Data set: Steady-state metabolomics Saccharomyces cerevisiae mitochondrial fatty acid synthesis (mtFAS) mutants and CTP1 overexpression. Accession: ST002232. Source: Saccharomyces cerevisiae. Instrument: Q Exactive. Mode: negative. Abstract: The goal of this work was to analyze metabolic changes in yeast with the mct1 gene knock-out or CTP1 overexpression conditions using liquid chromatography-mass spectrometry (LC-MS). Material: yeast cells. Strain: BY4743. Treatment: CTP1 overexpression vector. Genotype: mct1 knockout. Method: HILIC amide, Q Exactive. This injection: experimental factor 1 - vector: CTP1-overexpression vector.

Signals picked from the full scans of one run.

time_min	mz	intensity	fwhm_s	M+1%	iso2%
2.70	97.005	4.0e6	1	-	-
2.71	315.100	1.2e7	4	-	-
2.71	149.061	2.0e7	3	9	-
2.73	427.321	4.8e6	3	31	-
2.74	131.072	8.2e6	4	-	-
2.74	134.895	5.6e6	2	-	-
2.74	165.056	4.8e6	5	-	-
2.74	121.030	4.7e6	3	-	-
2.74	479.160	6.3e6	4	28	-
2.75	143.037	3.8e6	3	-	-
2.75	116.051	6.3e6	3	12	-
2.75	126.002	6.0e6	3	-	-
2.75	128.018	5.1e6	3	-	-
2.75	169.992	4.1e6	2	-	-
2.76	241.073	1.9e7	3	13	-
2.76	450.262	1.8e7	9	25	-
2.76	643.435	4.3e6	2	44	-
2.76	571.289	4.0e6	3	35	-
2.76	275.069	4.0e6	3	18	-
2.76	162.079	3.6e6	15	-	-
2.77	134.047	1.2e7	2	-	-
2.77	101.025	9.2e6	3	-	-
2.77	355.110	3.7e6	2	-	-
2.78	117.021	4.4e6	5	-	-
2.78	82.030	3.7e6	4	-	-
2.78	335.108	1.1e7	2	19	-
2.78	210.079	6.9e6	7	-	-
2.78	174.079	4.3e6	20	-	-
2.78	134.895	1.0e7	2	-	-
2.78	334.114	5.7e6	3	-	-
2.79	141.021	4.7e6	2	-	-
2.80	341.143	4.3e6	6	-	-
2.80	297.117	3.8e6	6	-	-
2.80	134.047	1.8e7	2	-	-
2.81	82.030	4.2e6	1	-	-
2.82	343.139	2.1e7	6	18	-
2.82	357.155	1.5e7	5	18	-
2.82	277.122	1.2e7	4	15	7
2.82	134.895	6.2e6	2	-	-
2.84	771.529	1.5e7	2	48	-
2.84	788.545	1.2e7	3	44	13
2.84	774.528	5.4e6	3	54	18
2.85	134.895	4.6e6	2	-	-
2.85	82.030	4.7e6	3	-	-
2.88	686.477	6.6e6	7	38	20
2.89	150.067	7.5e6	17	9	-
2.89	82.030	5.3e6	3	-	-
2.89	122.036	1.2e7	7	-	-
2.89	155.037	6.4e6	2	-	-
2.89	159.031	5.1e6	2	-	-
2.89	170.047	3.9e6	2	-	-
2.89	117.021	3.5e6	2	-	-
2.90	134.895	8.3e6	2	-	-
2.91	553.334	5.8e6	9	-	-
2.93	82.030	4.3e6	2	-	-
2.97	134.895	5.0e6	1	-	-
2.98	90.010	1.5e7	1	-	-
2.99	90.010	2.2e7	1	-	-
2.99	155.037	9.1e6	1	-	-
2.99	120.021	7.0e6	2	-	-
2.99	170.047	5.2e6	1	-	-
2.99	117.021	4.1e6	2	-	-
2.99	141.021	4.1e6	1	-	-
3.02	82.030	4.7e6	2	-	-
3.03	134.895	1.0e7	1	-	-
3.03	107.038	4.6e6	2	-	-
3.06	134.895	9.3e6	1	-	-
3.06	82.030	5.0e6	2	-	-
3.07	90.010	1.7e7	1	-	-
3.08	82.030	5.0e6	1	-	-
3.10	90.010	1.7e7	1	-	-
3.10	146.036	1.2e7	1	10	-
3.10	155.037	8.1e6	1	-	-
3.10	119.025	7.0e6	2	-	-
3.10	120.021	6.5e6	1	-	-
3.10	147.031	6.2e6	1	-	-
3.10	143.037	5.6e6	1	-	-
3.10	237.089	5.4e6	2	14	-
3.10	159.031	5.3e6	2	-	-
3.10	200.058	4.7e6	1	-	-
3.10	117.021	4.6e6	1	-	-
3.10	182.047	4.5e6	1	-	-
3.10	170.047	4.4e6	2	-	-
3.10	116.026	1.2e7	2	6	-
3.10	122.036	1.1e7	2	7	-
3.10	89.015	9.2e6	2	-	-
3.10	150.067	7.1e6	6	-	-
3.10	82.030	5.2e6	2	-	-
3.10	108.021	3.4e6	1	-	-
3.11	134.051	4.3e6	2	-	-
3.13	131.072	9.3e6	4	8	-
3.13	134.895	7.8e6	1	-	-
3.14	82.030	4.2e6	2	-	-
3.15	116.051	4.2e6	8	-	-
3.16	90.010	1.6e7	3	-	-
3.17	396.007	4.4e6	2	-	-
3.18	124.052	1.3e7	7	-	-
3.18	82.030	6.0e6	6	-	-
3.21	396.007	1.2e7	1	-	-
3.21	275.069	9.2e6	1	10	-
3.21	108.057	4.5e6	3	-	-
3.21	81.046	4.3e6	3	-	-
3.24	552.331	2.2e7	7	29	5
3.24	342.087	1.6e7	6	13	-
3.24	593.172	5.8e6	5	32	-
3.25	339.088	1.9e7	7	12	5
3.25	535.315	2.2e7	13	29	-
3.25	135.044	5.0e6	8	-	-
3.26	356.103	1.7e7	7	-	-
3.26	538.315	9.0e6	13	-	-
3.27	506.325	1.8e7	4	27	5
3.27	569.273	6.4e6	10	-	-
3.27	90.010	1.3e7	2	4	-
3.27	133.052	1.3e7	3	-	-
3.27	185.083	5.7e6	3	15	-
3.27	82.030	5.5e6	2	-	-
3.27	120.021	4.6e6	2	-	-
3.27	81.046	3.8e6	2	-	-
3.27	170.047	3.6e6	2	-	-
3.28	87.009	1.7e7	19	-	-
3.28	396.007	1.5e7	1	18	-
3.28	96.960	1.4e7	24	-	-
3.28	332.059	7.7e6	7	-	-
3.29	580.326	6.5e6	7	32	-
3.29	528.286	4.0e6	7	-	-
3.31	134.895	1.3e7	2	-	-
3.31	170.997	1.1e7	2	-	-
3.31	94.981	8.7e6	2	-	-
3.33	90.010	1.3e7	2	6	-
3.33	89.015	7.8e6	2	-	-
3.33	82.030	5.8e6	1	-	-
3.33	155.037	5.5e6	2	-	-
3.33	147.031	4.4e6	2	-	-
3.33	134.051	7.1e6	3	-	-
3.34	133.052	1.2e7	2	-	-
3.37	82.030	5.8e6	2	-	-
3.38	81.046	3.8e6	8	-	-
3.38	90.010	9.4e6	2	5	-
3.38	146.073	8.1e6	3	11	-
3.38	150.067	8.0e6	3	-	-
3.38	123.057	7.6e6	8	9	-
3.38	156.057	7.1e6	3	-	-
3.38	96.057	5.6e6	3	-	-
3.38	111.020	3.6e6	14	-	-
3.39	134.895	8.9e6	1	-	-
3.43	159.068	2.0e7	1	10	-
3.43	134.036	2.0e7	1	-	-
3.43	133.052	1.6e7	1	6	20
3.43	90.010	1.6e7	1	-	-
3.43	105.046	1.5e7	5	-	-
3.43	144.057	1.5e7	3	-	-
3.43	148.052	1.5e7	2	-	-
3.43	172.063	1.4e7	1	8	-
3.43	122.036	1.3e7	1	-	-
3.43	116.026	1.2e7	1	-	-
3.43	89.015	1.1e7	1	-	-
3.43	146.036	1.0e7	1	-	-
3.43	175.063	9.3e6	2	-	-
3.43	225.089	9.1e6	1	-	-
3.43	183.068	8.8e6	1	12	15
3.43	213.089	8.4e6	2	-	-
3.43	210.079	8.2e6	1	10	-
3.43	119.025	7.9e6	1	-	-
3.43	173.047	7.8e6	1	-	-
3.43	155.037	7.5e6	1	-	-
3.43	187.063	7.3e6	3	-	-
3.43	82.030	7.3e6	2	-	-
3.43	162.067	7.1e6	3	-	-
3.43	149.047	6.8e6	1	-	-
3.43	196.063	6.7e6	1	-	-
3.43	160.052	6.5e6	2	-	-
3.43	200.094	6.5e6	3	-	-
3.43	237.089	6.5e6	1	-	-
3.43	120.021	6.4e6	1	-	-
3.43	147.031	6.0e6	1	-	-
3.43	95.025	6.0e6	1	-	-
3.43	169.052	6.0e6	1	-	-
3.43	189.078	6.0e6	3	9	-
3.43	143.036	5.5e6	1	-	-
3.43	115.030	5.4e6	1	-	-
3.43	177.078	5.3e6	3	9	-
3.43	158.047	5.1e6	1	-	-
3.43	212.094	5.0e6	3	-	-
3.43	158.073	4.9e6	3	-	-
3.43	201.078	4.9e6	2	-	-
3.43	159.031	4.8e6	1	-	-
3.43	182.047	4.3e6	1	-	-
3.43	170.047	4.3e6	1	-	-
3.43	211.074	4.2e6	1	-	-
3.43	200.058	4.1e6	1	-	-
3.43	252.100	4.0e6	2	-	-
3.43	205.073	4.0e6	1	-	-
3.43	117.021	4.0e6	1	-	-
3.43	228.089	3.9e6	2	-	-
3.43	108.021	3.8e6	1	-	-
3.43	188.058	3.8e6	1	-	-
3.43	138.067	3.7e6	7	-	-
3.43	130.046	3.6e6	1	-	-
3.43	134.895	1.3e7	1	-	-
3.43	136.892	4.1e6	2	-	-
